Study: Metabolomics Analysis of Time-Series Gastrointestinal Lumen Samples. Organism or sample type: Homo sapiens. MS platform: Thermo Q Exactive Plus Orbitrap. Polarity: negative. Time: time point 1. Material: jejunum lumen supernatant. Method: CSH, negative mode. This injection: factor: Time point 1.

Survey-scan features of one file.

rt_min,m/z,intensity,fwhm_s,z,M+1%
11.37,218.9625,7.6e4,5,-,-
11.37,336.9088,1.3e5,14,-,-
11.37,334.1055,6.9e4,6,-,-
11.37,252.9463,5.6e4,6,-,-
11.38,274.1804,8.4e4,4,-,-
11.38,302.9678,8.0e4,4,-,-
11.38,274.9707,6.4e4,10,-,-
11.38,143.0698,6.1e4,3,-,-
11.39,121.0278,2.0e5,4,-,-
11.39,391.1472,5.9e4,4,-,-
11.39,820.6411,1.7e5,5,-,-
11.39,777.5912,1.6e5,9,-,-
11.39,239.0948,1.6e5,4,-,-
11.39,508.3742,1.5e5,3,-,-
11.39,494.9197,1.5e5,3,-,-
11.39,483.3265,1.5e5,21,-,-
11.39,350.9618,1.3e5,7,-,-
11.39,564.9881,7.7e4,5,-,-
11.39,294.1785,7.7e4,6,-,-
11.39,240.1049,7.5e4,9,-,-
11.40,135.0343,2.7e5,8,-,-
11.40,276.9420,2.6e5,5,-,-
11.40,465.3241,2.0e5,3,-,-
11.40,227.2007,1.5e5,9,-,-
11.40,347.0100,1.4e5,8,-,-
11.40,211.0661,8.7e4,3,-,-
11.40,705.5512,8.0e4,18,-,-
11.40,297.1521,7.6e4,11,-,-
11.40,394.2618,7.5e4,8,-,-
11.40,332.2697,7.1e4,4,-,-
11.41,159.1013,1.5e5,4,-,-
11.41,300.1252,7.7e4,21,-,-
11.41,245.0669,7.4e4,6,-,-
11.41,365.2660,7.3e4,17,-,-
11.41,456.0153,6.9e4,4,-,-
11.42,126.0909,1.8e5,5,-,-
11.42,232.1693,5.8e4,3,-,-
11.42,493.3569,5.7e4,10,-,-
11.43,256.0821,1.8e5,4,-,-
11.43,213.0891,1.8e5,5,-,-
11.43,359.1519,1.7e5,3,-,-
11.43,409.2899,1.3e5,3,-,-
11.43,341.1262,7.1e4,2,-,-
11.43,215.0670,6.6e4,3,-,-
11.43,345.1364,6.1e4,3,-,-
11.43,286.1107,2.7e5,5,-,-
11.43,334.9494,1.8e5,5,-,-
11.43,213.1339,1.6e5,7,-,-
11.43,412.9166,1.5e5,8,-,-
11.43,233.1539,8.6e4,12,-,-
11.43,508.3481,6.2e4,8,-,-
11.43,480.9521,6.0e4,3,-,-
11.44,507.3737,3.1e5,10,-,-
11.44,284.2668,2.6e5,8,-,-
11.44,226.0535,1.6e5,5,-,-
11.44,196.0239,1.4e5,6,-,-
11.44,270.9742,8.4e4,4,-,-
11.45,366.9923,3.0e5,14,-,-
11.45,450.3141,3.0e5,5,-,-
11.45,212.0959,2.3e5,12,-,-
11.45,933.7239,2.3e5,9,1,75
11.45,211.2266,2.1e5,8,-,-
11.45,248.9961,1.7e5,5,-,-
11.45,213.0212,1.7e5,13,-,-
11.45,1001.8040,7.1e4,6,-,-
11.45,214.1261,6.0e4,5,-,-
11.46,159.9742,3.9e5,84,-,-
11.46,398.9858,3.0e5,20,-,-
11.46,140.9858,2.9e5,5,-,-
11.46,394.2865,2.3e5,3,-,-
11.46,819.6377,2.2e5,7,-,-
11.46,455.2492,1.5e5,3,-,-
11.46,337.2351,1.4e5,8,-,-
11.46,158.9703,8.3e4,20,-,-
11.46,605.0029,8.1e4,7,-,-
11.46,400.9813,7.1e4,8,-,-
11.46,331.0356,6.9e4,5,-,-
11.46,300.0085,6.1e4,3,-,-
11.46,316.9835,3.1e5,11,-,-
11.46,212.0515,2.7e5,6,-,-
11.46,212.0998,2.1e5,13,-,-
11.46,176.9824,2.0e5,5,-,-
11.46,188.9704,1.5e5,3,-,-
11.47,374.0129,2.2e5,5,-,-
11.47,384.9702,1.9e5,5,-,-
11.47,262.0202,1.9e5,9,-,-
11.47,440.9483,1.3e5,5,-,-
11.47,308.9511,7.2e4,7,-,-
11.47,417.3035,6.3e4,4,-,-
11.48,508.9838,2.4e5,7,-,-
11.48,135.0344,2.2e5,3,-,-
11.48,445.3527,1.3e5,3,-,-
11.48,198.9742,8.2e4,9,-,-
11.49,141.0087,2.3e5,4,-,-
11.49,352.9770,1.5e5,4,-,-
11.49,216.9955,8.4e4,5,-,-
11.49,374.9418,5.5e4,4,-,-
11.49,232.9786,9.7e4,8,-,-
11.50,212.9264,2.8e5,4,-,-
11.50,215.0809,6.9e4,7,-,-
11.51,211.2262,2.8e5,4,-,-
11.51,310.9013,7.6e4,8,-,-
11.52,314.9682,7.9e4,4,-,-
11.52,233.9230,7.3e4,8,-,-
11.52,262.9264,1.3e5,10,-,-
11.52,379.2795,9.1e4,9,-,-
11.52,400.9815,6.0e4,8,-,-
11.53,414.9974,1.3e5,14,-,-
11.53,455.0485,7.1e4,5,-,-
11.53,382.9142,6.2e4,8,-,-
11.53,442.0002,6.0e4,4,-,-
11.53,166.9925,5.7e4,4,-,-
11.54,302.9681,1.2e5,7,-,-
11.54,215.0808,7.9e4,5,-,-
11.54,234.9200,7.7e4,15,-,-
11.54,336.9088,5.8e4,6,-,-
11.55,116.9709,4.7e5,78,-,-
11.55,291.0429,4.1e5,65,-,-
11.55,440.9480,1.4e5,2,-,-
11.55,138.0181,1.3e5,4,-,-
11.55,388.9573,7.3e4,8,-,-
11.56,388.0286,2.0e5,8,-,-
11.56,933.7248,1.7e5,3,-,-
11.56,508.9351,1.4e5,5,-,-
11.56,341.1265,7.2e4,4,-,-
11.56,382.9550,7.1e4,9,-,-
11.57,482.3318,1.4e5,7,-,-
11.57,212.0516,1.9e5,16,-,-
11.57,188.9703,1.4e5,5,-,-
11.58,118.9680,2.2e5,22,-,-
11.58,240.9445,1.6e5,8,-,-
11.58,196.0237,1.2e5,6,-,-
11.60,537.0152,3.0e5,14,-,-
11.60,362.9808,2.7e5,11,-,-
11.60,135.0344,2.6e5,7,-,-
11.60,266.9623,2.1e5,3,-,-
11.60,430.9679,1.9e5,12,-,-
11.60,480.9883,1.5e5,3,-,-
11.60,619.0187,1.4e5,6,-,-
11.60,564.9873,1.3e5,6,-,-
11.60,441.0331,7.0e4,7,-,-
11.60,333.2622,6.4e4,3,-,-
11.60,455.2491,6.0e4,6,-,-
11.60,265.1470,5.5e4,5,-,-
11.61,263.0118,2.3e5,5,-,-
11.61,445.2201,1.8e5,4,-,-
11.61,439.2824,1.8e5,5,-,-
11.61,448.9957,1.6e5,8,-,-
11.61,550.9720,8.4e4,18,-,-
11.61,146.0233,8.1e4,7,-,-
11.61,350.9619,8.0e4,9,-,-
11.62,163.1114,2.5e5,28,-,-
11.62,143.9899,1.9e5,4,-,-
11.62,494.9195,1.4e5,6,-,-
11.62,215.0810,6.8e4,3,-,-
11.62,302.9683,5.7e4,3,-,-
11.63,522.9995,2.6e5,20,-,-
11.63,359.9973,1.6e5,3,-,-
11.63,141.0064,1.3e5,6,-,-
11.63,590.9865,5.7e4,3,-,-
11.64,456.0160,1.4e5,3,-,-
11.64,290.1754,7.6e4,6,-,-
11.64,212.0215,4.6e5,5,-,-
11.64,305.0585,4.6e5,69,-,-
11.64,426.9808,4.1e5,70,-,-
11.64,345.0145,4.0e5,34,-,-
11.64,387.0614,1.8e5,5,-,-
11.64,213.1327,1.6e5,8,-,-
11.64,302.0877,1.5e5,5,-,-
11.64,394.2619,8.2e4,9,-,-
11.64,455.0485,6.9e4,5,-,-
11.64,127.0361,6.6e4,5,-,-
11.65,463.0109,1.8e5,10,-,-
11.65,292.8905,1.4e5,10,-,-
11.65,352.9768,7.8e4,8,-,-
11.65,215.0804,7.7e4,5,-,-
11.66,213.0891,1.9e5,5,-,-
11.66,934.7260,1.4e5,3,-,-
11.66,306.9546,1.3e5,9,-,-
11.66,412.9168,8.3e4,5,-,-
11.66,434.9799,7.6e4,4,-,-
11.66,227.2007,7.6e4,5,-,-
11.66,308.9508,7.6e4,8,-,-
11.66,172.0965,6.7e4,10,-,-
11.67,280.9777,2.2e5,11,-,-
11.67,274.9710,7.1e4,7,-,-
11.67,330.9990,4.4e5,83,-,-
11.67,427.0173,2.2e5,2,-,-
11.68,320.9699,6.8e4,4,-,-
11.68,256.9562,5.8e4,5,-,-
11.69,140.9843,3.6e5,4,-,-
11.69,212.0960,3.0e5,21,-,-
11.69,216.9958,8.5e4,4,-,-
11.69,470.0313,7.3e4,3,-,-
11.69,166.9923,6.9e4,5,-,-
11.70,382.9142,1.5e5,3,-,-
11.70,213.0145,6.8e4,4,-,-
11.70,234.9806,8.2e4,14,-,-
11.71,220.0190,1.7e5,3,-,-
11.71,455.0489,5.8e4,3,-,-
11.72,508.9839,2.0e5,10,-,-
11.72,482.3311,8.1e4,6,-,-
11.72,456.0156,5.9e4,2,-,-
11.73,374.9414,7.6e4,5,-,-
11.73,138.0181,6.7e4,6,-,-
11.73,379.2675,4.4e5,4,-,-
11.73,236.9703,3.4e5,22,-,-
11.73,174.9527,2.7e5,10,-,-
11.73,224.0222,2.4e5,20,-,-
11.73,1001.8032,1.8e5,4,-,-
11.73,445.3526,1.6e5,3,-,-
11.73,493.3577,1.6e5,3,-,-
11.73,156.9425,1.4e5,2,-,-
11.73,359.9976,8.3e4,6,-,-
11.73,357.2823,6.3e4,4,-,-
11.74,116.9269,1.8e5,2,-,-
11.74,196.0237,7.8e4,6,-,-
11.74,379.2793,7.7e4,9,-,-
11.75,365.2660,2.1e5,2,-,-
11.75,281.2477,2.0e5,11,-,-
11.75,341.1265,1.6e5,6,-,-
11.75,227.2005,1.6e5,4,-,-
11.75,184.0964,5.6e4,3,-,-
11.76,577.4132,3.2e5,14,-,-
11.76,137.0260,2.5e5,5,-,-
11.76,233.1537,2.0e5,4,-,-
11.76,409.3062,7.7e4,4,-,-
11.76,252.9464,7.5e4,6,-,-
11.77,135.0344,3.4e5,11,-,-
11.77,383.1735,2.3e5,8,-,-
11.77,468.9686,1.9e5,6,-,-
11.77,392.2707,8.2e4,4,-,-
11.77,318.9791,8.0e4,18,-,-
11.77,412.9654,2.6e5,8,-,-
11.77,171.1013,2.6e5,6,-,-
11.78,262.9754,3.7e5,7,-,-
11.78,272.0952,2.6e5,4,-,-
11.78,215.0087,1.7e5,10,-,-
11.78,494.9683,1.5e5,5,-,-
11.78,246.0606,8.1e4,5,-,-
11.78,140.1065,6.5e4,9,-,-
11.79,256.0820,3.3e5,8,-,-
11.79,465.3244,3.3e5,7,-,-
11.79,330.9626,2.6e5,5,-,-
11.79,300.1252,2.3e5,4,-,-
11.79,186.0383,1.9e5,4,-,-
11.79,302.9678,1.6e5,4,-,-
11.80,391.3171,1.9e5,7,-,-
11.80,183.0317,1.9e5,7,-,-
11.80,372.2745,1.7e5,4,-,-
11.80,240.1049,1.7e5,9,-,-
11.80,242.9845,6.9e4,6,-,-
11.80,160.0964,6.8e4,3,-,-
11.80,218.9624,6.5e4,4,-,-
11.80,463.0109,6.4e4,16,-,-
11.80,212.9270,2.8e5,6,-,-
11.80,213.1339,1.7e5,8,-,-
11.80,185.1168,8.9e4,3,-,-
11.80,143.0697,8.5e4,3,-,-
11.80,158.1253,7.3e4,7,-,-
11.81,352.2119,2.0e5,5,-,-
11.81,304.2072,1.7e5,6,-,-
11.81,209.0658,1.5e5,6,-,-
11.81,352.9766,1.4e5,5,-,-
11.81,258.0785,1.3e5,13,-,-
11.81,417.3035,8.0e4,13,-,-
11.81,287.1134,7.7e4,4,-,-
11.81,287.1966,6.8e4,2,-,-
11.82,274.1804,2.4e5,6,-,-
11.82,356.2797,2.1e5,7,-,-
11.83,306.0256,3.3e5,50,-,-
11.83,185.0458,1.6e5,8,-,-
11.83,255.0718,9.2e4,6,-,-
11.83,141.0473,2.9e5,7,-,-
11.83,420.3219,2.8e5,8,-,-
11.83,135.0343,2.6e5,3,-,-
11.83,199.1692,2.2e5,7,-,-
11.83,466.3271,1.7e5,3,-,-
11.83,144.1096,9.6e4,4,-,-
11.83,234.9806,8.1e4,4,-,-
11.83,403.3054,7.4e4,4,-,-
11.83,115.0748,6.0e4,9,-,-
11.84,363.2561,2.4e5,8,-,-
11.84,336.9634,1.5e5,5,-,-
11.84,493.3593,7.7e4,9,-,-
11.84,480.9884,7.5e4,6,-,-
11.84,426.9321,7.3e4,10,-,-
11.84,155.9455,7.2e4,7,-,-
11.85,262.0201,2.2e5,7,-,-
11.85,777.5909,1.9e5,2,-,-
11.85,578.4154,1.9e5,8,-,-
11.85,304.2109,1.6e5,5,-,-
11.85,778.5924,1.6e5,4,-,-
11.85,294.1784,1.5e5,7,-,-
11.85,533.4045,8.0e4,6,-,-
11.85,831.6572,6.7e4,6,-,-
11.86,819.6382,3.3e5,4,-,-
11.86,210.0585,3.2e5,70,-,-
11.86,1001.8037,2.4e5,2,-,-
11.86,398.9855,2.0e5,7,-,-
11.86,137.0259,1.9e5,2,-,-
11.86,245.0672,1.6e5,3,-,-
11.86,391.1476,8.2e4,9,-,-
11.86,159.9775,8.1e4,3,-,-
11.86,157.0143,7.9e4,10,-,-
11.86,215.0034,3.7e5,94,-,-
11.86,469.2642,3.0e5,10,-,-
11.86,146.0233,1.8e5,4,-,-
11.86,374.9413,6.0e4,3,-,-
11.87,405.3027,1.8e5,6,-,-
11.87,240.9447,1.5e5,7,-,-
11.87,444.9833,1.4e5,11,-,-
11.87,358.9451,1.4e5,6,-,-
11.88,212.0516,2.6e5,8,-,-
11.88,276.9420,1.5e5,7,-,-
11.88,116.9270,1.4e5,3,-,-
11.89,492.3607,4.5e5,16,-,-
11.89,413.0020,2.0e5,7,-,-
11.89,137.0257,1.7e5,2,-,-
11.89,314.9268,1.7e5,9,-,-
11.89,482.3319,1.4e5,5,-,-
11.89,157.0105,8.2e4,9,-,-
11.89,350.9618,7.6e4,11,-,-
11.89,160.9724,7.2e4,4,-,-
11.89,256.9563,5.9e4,5,-,-
11.89,141.0094,2.6e5,16,-,-
11.89,118.9680,2.2e5,9,-,-
11.89,135.0344,2.1e5,6,-,-
11.89,256.0819,1.8e5,3,-,-
11.90,409.2434,1.4e5,5,-,-
11.90,551.0306,8.0e4,4,-,-
11.90,454.9531,6.0e4,5,-,-
11.90,412.9167,6.0e4,3,-,-
11.91,497.0004,1.4e5,11,-,-
11.91,215.0808,8.0e4,3,-,-
11.91,359.0301,7.1e4,4,-,-
11.92,821.6399,1.3e5,3,-,-
11.92,142.0394,5.6e4,10,-,-
11.92,481.3291,4.2e5,23,-,-
11.92,465.3241,2.5e5,3,-,-
11.92,450.3136,2.5e5,11,-,-
11.92,934.7267,1.8e5,4,-,-
11.92,1002.8078,1.7e5,5,-,-
11.92,344.9293,9.1e4,11,-,-
11.92,127.0024,9.0e4,11,-,-
11.92,388.9577,7.8e4,6,-,-
11.92,322.9663,6.4e4,6,-,-
11.93,705.5514,1.9e5,12,-,-
11.93,208.9334,1.7e5,2,-,-
11.93,445.2201,1.6e5,4,-,-
11.93,176.9824,8.1e4,6,-,-
11.93,320.9701,8.1e4,6,-,-
11.93,308.9508,7.9e4,20,-,-
11.93,364.9776,7.2e4,5,-,-
11.94,533.4052,5.6e4,4,-,-
11.96,215.0812,1.7e5,4,-,-
11.96,213.1325,1.6e5,15,-,-
11.96,306.9546,1.4e5,8,-,-
11.96,158.1254,7.5e4,4,-,-
11.96,448.9953,6.1e4,6,-,-
11.96,380.2707,5.6e4,5,-,-
11.97,320.9339,1.3e5,7,-,-
11.97,402.9367,7.7e4,8,-,-
11.97,210.9307,5.7e4,4,-,-
11.98,160.9724,5.5e4,3,-,-
11.99,135.0343,2.4e5,3,-,-
11.99,341.1265,1.2e5,9,-,-
11.99,407.1866,8.1e4,7,-,-
11.99,494.9683,7.4e4,5,-,-
11.99,184.0964,6.0e4,4,-,-
12.00,137.0260,1.9e5,9,-,-
12.01,274.1804,2.2e5,3,-,-
12.01,212.0450,2.1e5,3,-,-
12.01,941.7839,1.5e5,3,-,-
12.01,445.3525,1.4e5,3,-,-
12.01,411.2862,1.2e5,5,-,-
12.01,302.0877,7.6e4,3,-,-
12.01,389.2897,7.5e4,7,-,-
12.02,619.4600,3.3e5,11,1,63
12.02,212.0996,3.2e5,4,-,-
12.02,1074.8454,2.5e5,2,-,-
12.02,820.6403,2.5e5,5,-,-
12.02,483.3264,2.1e5,3,-,-
12.02,885.9353,1.9e5,3,-,-
12.02,891.6768,1.7e5,3,-,-
12.02,391.1464,1.3e5,15,-,-
12.02,232.1694,8.6e4,12,-,-
12.02,672.4140,6.7e4,6,-,-
12.02,508.9839,6.6e4,10,-,-
12.03,1001.8049,2.7e5,4,-,-
12.03,933.7239,1.6e5,4,-,-
12.03,383.1736,1.5e5,7,-,-
12.03,277.0275,1.3e5,4,-,-
12.03,252.9463,1.3e5,10,-,-
12.03,805.6232,7.6e4,5,-,-
12.03,185.1167,5.7e4,3,-,-
12.04,304.2079,1.8e5,3,-,-
12.04,192.9572,1.5e5,4,-,-
12.04,892.6786,1.4e5,5,-,-
12.04,352.2118,1.3e5,10,-,-
